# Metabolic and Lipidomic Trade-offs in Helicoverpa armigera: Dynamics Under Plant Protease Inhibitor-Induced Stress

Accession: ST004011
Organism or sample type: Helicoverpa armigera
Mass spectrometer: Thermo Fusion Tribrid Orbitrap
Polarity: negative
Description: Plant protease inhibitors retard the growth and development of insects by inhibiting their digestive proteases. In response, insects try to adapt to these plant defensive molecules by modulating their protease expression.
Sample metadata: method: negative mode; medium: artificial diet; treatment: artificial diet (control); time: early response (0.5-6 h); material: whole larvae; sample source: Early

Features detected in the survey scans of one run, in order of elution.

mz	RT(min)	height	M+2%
510.1535	6.94	9.4e3	-
555.3684	6.94	9.3e3	-
727.5001	6.94	9.3e3	-
447.3324	6.94	9.3e3	-
831.2567	6.94	9.2e3	-
625.3589	6.97	6.3e4	-
353.2694	6.97	6.1e4	-
599.3949	6.97	5.7e4	-
823.4674	6.97	2.6e4	-
439.8879	6.97	1.6e4	-
763.5362	6.97	1.3e4	-
474.2855	6.97	1.1e4	-
609.4003	6.97	1.1e4	-
805.4562	7.00	9.1e3	-
459.3477	7.03	1.2e4	-
508.3404	7.06	3.0e4	-
507.8752	7.06	1.8e4	-
383.3163	7.06	1.5e4	-
875.5308	7.09	3.4e4	20
873.5153	7.09	2.6e4	-
533.2341	7.09	1.5e4	-
649.4799	7.09	1.2e4	-
495.2960	7.09	1.2e4	-
597.3966	7.09	9.4e3	-
703.4554	7.09	9.3e3	-
636.4061	7.12	3.8e4	-
859.5346	7.12	2.8e4	-
905.5415	7.12	2.3e4	-
708.4769	7.12	1.5e4	-
895.5130	7.12	1.5e4	-
553.1978	7.12	1.1e4	-
527.3374	7.12	1.0e4	-
325.2744	7.12	9.9e3	-
651.3750	7.12	9.5e3	-
662.4217	7.14	8.8e4	11
426.1712	7.14	5.9e4	-
397.1683	7.14	5.1e4	-
361.1629	7.14	4.7e4	-
338.1970	7.14	4.5e4	-
536.3718	7.14	3.7e4	-
473.2822	7.14	3.4e4	-
265.1477	7.14	3.2e4	-
377.2725	7.14	3.1e4	-
563.5042	7.14	2.9e4	-
400.1474	7.14	2.7e4	-
459.1280	7.14	2.4e4	-
407.1765	7.14	2.4e4	-
349.2356	7.14	2.0e4	-
453.1297	7.14	1.9e4	-
449.1610	7.14	1.9e4	-
456.1288	7.14	1.8e4	-
410.1763	7.14	1.7e4	-
468.1818	7.14	1.6e4	-
457.1272	7.14	1.5e4	-
928.5528	7.14	1.4e4	-
619.4575	7.14	1.3e4	-
729.4709	7.14	1.2e4	-
329.1522	7.14	1.2e4	-
945.5727	7.14	1.2e4	-
455.1280	7.14	1.1e4	-
328.1681	7.14	1.0e4	-
485.2101	7.14	1.0e4	-
318.9468	7.14	9.5e3	-
996.5396	7.14	9.5e3	-
297.1526	7.14	9.3e3	-
458.1295	7.14	9.1e3	-
756.5183	7.14	9.1e3	-
327.2537	7.17	4.7e4	-
646.4267	7.17	3.3e4	-
505.3354	7.17	2.2e4	-
379.1792	7.17	2.1e4	-
610.4769	7.17	1.5e4	-
575.3731	7.17	1.2e4	-
310.1736	7.17	1.0e4	-
463.3098	7.17	1.0e4	-
993.5938	7.20	8.0e4	28
626.3623	7.20	2.8e4	-
615.3300	7.20	1.6e4	-
1010.5840	7.20	1.2e4	-
683.4657	7.20	9.1e3	-
395.2434	7.23	3.5e4	-
983.5653	7.23	3.2e4	43
627.4240	7.23	1.6e4	-
525.3346	7.23	1.6e4	-
461.3634	7.23	1.6e4	-
571.3304	7.23	1.4e4	-
479.2991	7.23	1.3e4	-
605.2657	7.23	1.3e4	-
1107.5707	7.23	1.2e4	-
683.2819	7.26	7.7e4	-
819.2569	7.26	3.9e4	-
887.2439	7.26	2.4e4	-
537.2784	7.26	2.0e4	35
955.2312	7.26	1.5e4	-
673.2532	7.26	1.4e4	40
567.3684	7.26	1.0e4	-
564.2970	7.26	1.0e4	-
741.2407	7.26	9.9e3	-
751.2693	7.29	5.0e4	-
840.5393	7.29	3.1e4	-
675.4952	7.29	1.8e4	-
722.5405	7.29	1.5e4	-
837.6277	7.29	1.3e4	-
318.9517	7.29	9.2e3	-
639.5565	7.32	6.7e4	-
457.2260	7.32	5.2e4	-
752.4869	7.32	2.1e4	-
463.3427	7.32	1.5e4	-
723.5945	7.32	1.1e4	-
456.2180	7.32	1.1e4	-
440.2231	7.32	1.0e4	-
523.0886	7.32	1.0e4	-
838.5233	7.32	9.7e3	-
695.5228	7.35	1.8e4	-
479.3377	7.35	1.2e4	-
850.5437	7.38	9.1e3	-
559.3070	7.41	5.2e4	-
627.2944	7.41	2.8e4	-
897.4896	7.41	2.2e4	-
341.2693	7.41	2.1e4	-
695.2818	7.41	1.8e4	-
746.4978	7.41	1.6e4	-
763.2694	7.41	1.2e4	-
705.5420	7.41	1.1e4	-
496.9486	7.41	1.1e4	-
831.2567	7.41	1.0e4	-
825.1072	7.44	1.8e4	-
835.5535	7.44	1.1e4	-
564.9361	7.44	9.6e3	-
786.8425	7.47	1.2e4	-
423.3476	7.47	1.0e4	-
769.4986	7.50	2.1e4	-
837.4856	7.50	1.3e4	-
788.5079	7.50	1.2e4	-
929.5783	7.50	1.1e4	-
973.4596	7.50	9.1e3	-
876.5602	7.53	1.5e4	-
637.4318	7.53	1.1e4	-
850.8178	7.53	1.1e4	-
711.4603	7.53	9.2e3	-
721.5371	7.56	3.3e4	-
792.8594	7.56	2.9e4	-
834.5501	7.56	2.3e4	-
718.8551	7.56	2.1e4	-
782.8305	7.56	2.0e4	-
905.4727	7.56	1.0e4	-
451.3426	7.58	1.2e4	-
662.8294	7.58	1.0e4	-
313.2746	7.58	9.8e3	-
708.8263	7.58	9.2e3	-
481.3353	7.61	5.1e4	-
772.5141	7.61	4.1e4	-
697.5388	7.61	1.9e4	-
860.8467	7.61	1.4e4	-
685.5411	7.61	1.2e4	-
421.3109	7.61	1.1e4	-
801.4824	7.61	1.1e4	-
931.5930	7.61	9.9e3	-
687.5054	7.64	6.5e4	-
977.5990	7.64	1.9e4	-
677.4767	7.64	1.6e4	-
723.5533	7.67	3.9e4	-
775.5329	7.67	1.5e4	-
560.3329	7.67	1.1e4	-
832.5338	7.67	1.0e4	-
737.5210	7.70	3.6e4	-
699.4704	7.70	1.3e4	-
685.2619	7.70	1.3e4	-
567.4625	7.70	1.0e4	-
833.2730	7.73	8.9e4	-
551.2942	7.73	8.5e4	38
493.3149	7.73	6.2e4	-
687.2693	7.73	5.2e4	33
755.2568	7.73	3.5e4	-
891.2316	7.73	2.1e4	46
759.2686	7.73	1.8e4	-
645.2847	7.73	1.7e4	-
623.2939	7.73	1.7e4	-
827.2566	7.73	1.6e4	-
493.3027	7.73	1.3e4	-
713.2724	7.73	1.2e4	-
781.2598	7.73	1.1e4	-
987.6787	7.76	5.4e4	28
553.3204	7.76	4.8e4	-
595.2925	7.76	4.0e4	-
494.3165	7.76	2.1e4	-
1145.6351	7.76	2.0e4	-
691.2816	7.76	1.9e4	-
577.2968	7.76	1.4e4	-
663.2801	7.76	1.3e4	-
646.3013	7.76	1.2e4	-
741.3681	7.76	1.2e4	-
757.3625	7.76	9.9e3	-
1009.6605	7.79	6.0e4	25
578.3131	7.79	5.1e4	-
619.2819	7.79	5.0e4	35
493.3576	7.79	4.5e4	-
1077.6477	7.79	2.6e4	29
397.3320	7.79	1.8e4	-
840.5053	7.79	1.1e4	-
617.3616	7.79	9.4e3	-
677.2411	7.79	9.3e3	-
823.2443	7.82	2.8e4	-
685.4904	7.82	2.7e4	-
1037.2348	7.82	2.6e4	-
1105.2221	7.82	1.7e4	-
703.4924	7.82	1.3e4	-
835.2794	7.82	9.2e3	-
858.5503	7.85	8.1e4	-
929.5785	7.85	2.0e4	-
757.2527	7.85	1.3e4	-
895.2436	7.85	1.3e4	-
959.2190	7.85	1.2e4	-
825.2414	7.85	1.1e4	-
714.2887	7.85	9.6e3	-
770.4980	7.88	2.8e4	-
494.3556	7.88	2.4e4	-
495.3629	7.88	1.4e4	-
550.3884	7.88	1.3e4	-
507.3509	7.88	1.1e4	-
754.5031	7.91	8.4e4	12
701.4273	7.91	4.1e4	-
910.5430	7.91	3.4e4	20
836.5660	7.91	3.0e4	-
825.4832	7.91	1.3e4	-
1046.5175	7.91	1.2e4	-
1027.2058	7.91	1.1e4	-
976.5143	7.91	1.1e4	-
824.2476	7.91	9.8e3	-
967.5707	7.94	6.0e4	34
589.3892	7.94	5.4e4	-
711.5054	7.94	5.2e4	-
752.4872	7.94	4.2e4	-
826.4666	7.94	4.1e4	17
748.5136	7.94	1.7e4	-
701.4762	7.94	1.5e4	-
994.5893	7.94	1.4e4	-
756.2603	7.94	1.2e4	-
877.4869	7.94	9.2e3	-
655.4217	7.97	8.1e4	-
579.3603	7.97	3.2e4	39
1091.5770	7.97	3.0e4	34
703.3666	7.97	2.5e4	-
606.3791	7.97	1.5e4	-
657.4849	7.97	1.3e4	-
901.2603	8.00	6.2e4	15
969.2475	8.00	3.9e4	14
978.5303	8.00	2.3e4	-
587.4318	8.00	2.0e4	-
719.5106	8.00	1.6e4	-
908.5267	8.00	1.4e4	-
822.4908	8.00	1.1e4	-
539.4317	8.03	1.7e4	-
615.4047	8.03	1.4e4	-
890.4779	8.03	1.0e4	-
744.4819	8.03	9.4e3	-
862.5817	8.06	5.0e4	-
631.4692	8.06	2.2e4	-
494.3592	8.06	2.2e4	-
728.4864	8.06	1.9e4	-
595.4951	8.09	3.1e4	-
705.5320	8.09	2.7e4	-
585.4742	8.09	1.2e4	-
1038.2379	8.09	9.5e3	-
437.3059	8.12	5.2e4	-
563.3402	8.12	1.9e4	-
651.4952	8.12	1.2e4	-
527.3952	8.15	1.5e4	-
1071.4333	8.15	1.1e4	-
898.4939	8.18	1.0e4	-
736.4924	8.21	1.7e4	-
786.8431	8.21	1.3e4	-
985.6036	8.21	9.4e3	-
561.2657	8.24	7.0e4	37
355.2851	8.24	2.2e4	-
401.9252	8.24	1.9e4	-
611.4896	8.24	1.5e4	-
640.8392	8.24	1.2e4	-
706.8118	8.24	9.0e3	-
727.4378	8.27	3.4e4	-
683.5001	8.27	2.8e4	-
795.4253	8.27	2.0e4	-
519.4054	8.27	1.9e4	-
572.8518	8.27	1.4e4	-
383.3529	8.27	1.4e4	-
931.3996	8.27	1.2e4	-
662.8295	8.27	9.1e3	-
659.4505	8.30	6.9e4	-
582.8806	8.30	4.9e4	-
650.8682	8.30	3.2e4	-
667.4793	8.30	2.0e4	-
333.9379	8.30	1.8e4	-
863.4127	8.30	1.7e4	-
687.4607	8.30	1.3e4	-
711.4608	8.30	1.3e4	-
1033.6255	8.30	1.1e4	-
660.5289	8.30	1.0e4	-
772.8021	8.30	9.9e3	-
505.3745	8.30	9.8e3	-
596.4376	8.30	9.8e3	-
619.4214	8.33	3.4e4	-
604.8715	8.33	2.7e4	-
718.8558	8.33	1.9e4	-
745.4991	8.33	1.9e4	-
672.8590	8.33	1.8e4	-
609.3918	8.33	1.5e4	-
653.3911	8.33	1.3e4	-
526.8556	8.33	1.2e4	-
569.3848	8.33	1.1e4	-
579.8722	8.33	1.0e4	-
366.8744	8.33	9.5e3	-
395.2776	8.33	9.4e3	-
713.5209	8.36	8.3e4	12
771.5156	8.36	3.4e4	-
1149.4491	8.36	3.3e4	-
1082.4652	8.36	2.6e4	-
839.5018	8.36	2.4e4	-
575.4574	8.36	1.9e4	-
636.8274	8.36	1.8e4	-
850.8184	8.36	1.7e4	-
907.4894	8.36	1.7e4	-
713.4763	8.36	1.4e4	-
813.4861	8.36	1.3e4	-
594.8424	8.36	1.1e4	-
975.4759	8.36	1.0e4	-
536.8840	8.39	3.2e4	-
860.8470	8.39	1.9e4	-
663.4219	8.39	1.2e4	-
1139.4206	8.39	9.8e3	-
496.9487	8.39	9.6e3	-
784.8283	8.39	9.0e3	-
376.9034	8.41	2.8e4	-
500.8523	8.41	2.2e4	-
595.4342	8.41	2.2e4	-
469.9125	8.41	2.1e4	-
1003.4463	8.41	1.4e4	-
781.4575	8.41	9.8e3	-
911.5679	8.41	9.8e3	-
412.1919	8.41	9.4e3	-
946.4908	8.44	7.5e4	-
807.4723	8.44	5.2e4	-
1081.4618	8.44	5.1e4	-
238.9315	8.44	3.7e4	-
512.8780	8.44	3.4e4	-
328.2935	8.44	2.1e4	-
504.8640	8.44	1.6e4	-
436.8767	8.44	1.4e4	-
643.4795	8.44	1.2e4	-
721.5260	8.47	7.9e4	-
1013.4746	8.47	7.7e4	22
306.9189	8.47	7.5e4	-
399.1841	8.47	5.0e4	-
627.4396	8.47	4.1e4	27
428.1869	8.47	2.7e4	-
361.1630	8.47	2.4e4	-
775.4017	8.47	1.9e4	-
805.4562	8.47	1.8e4	-
746.4993	8.47	1.4e4	-
610.4770	8.47	1.4e4	-
381.1949	8.47	1.4e4	-
699.4603	8.47	1.3e4	-
751.4455	8.47	1.3e4	-
702.4780	8.47	1.2e4	-
257.0517	8.47	1.2e4	-
553.4473	8.47	1.2e4	-
599.3618	8.47	1.0e4	-
458.8680	8.47	9.9e3	-
622.7926	8.47	9.5e3	-
458.8790	8.47	9.1e3	-
322.9135	8.47	9.1e3	-
374.9062	8.50	8.6e4	-
683.4655	8.50	7.9e4	30
710.4844	8.50	6.4e4	-
590.4508	8.50	4.9e4	-
807.5239	8.50	2.8e4	-
666.4531	8.50	2.7e4	-
308.9159	8.50	2.6e4	-
473.2824	8.50	2.1e4	-
1150.4526	8.50	2.0e4	-
583.4580	8.50	1.7e4	-
470.1975	8.50	1.5e4	-
875.5097	8.50	1.3e4	-
461.1440	8.50	1.3e4	-
778.4203	8.50	1.2e4	-
675.4610	8.50	1.1e4	-
657.4505	8.50	9.4e3	-
409.1925	8.50	9.3e3	-
838.5813	8.50	9.2e3	-
926.5248	8.53	5.7e4	-
468.8964	8.53	4.1e4	-
747.5150	8.53	3.8e4	-
681.4503	8.53	3.6e4	-
708.4691	8.53	3.4e4	-
564.4035	8.53	2.4e4	-
400.9090	8.53	2.2e4	-
789.5180	8.53	1.8e4	-
883.4896	8.53	1.7e4	-
486.8180	8.53	1.5e4	-
1083.4708	8.53	1.2e4	-
590.9022	8.53	1.1e4	-
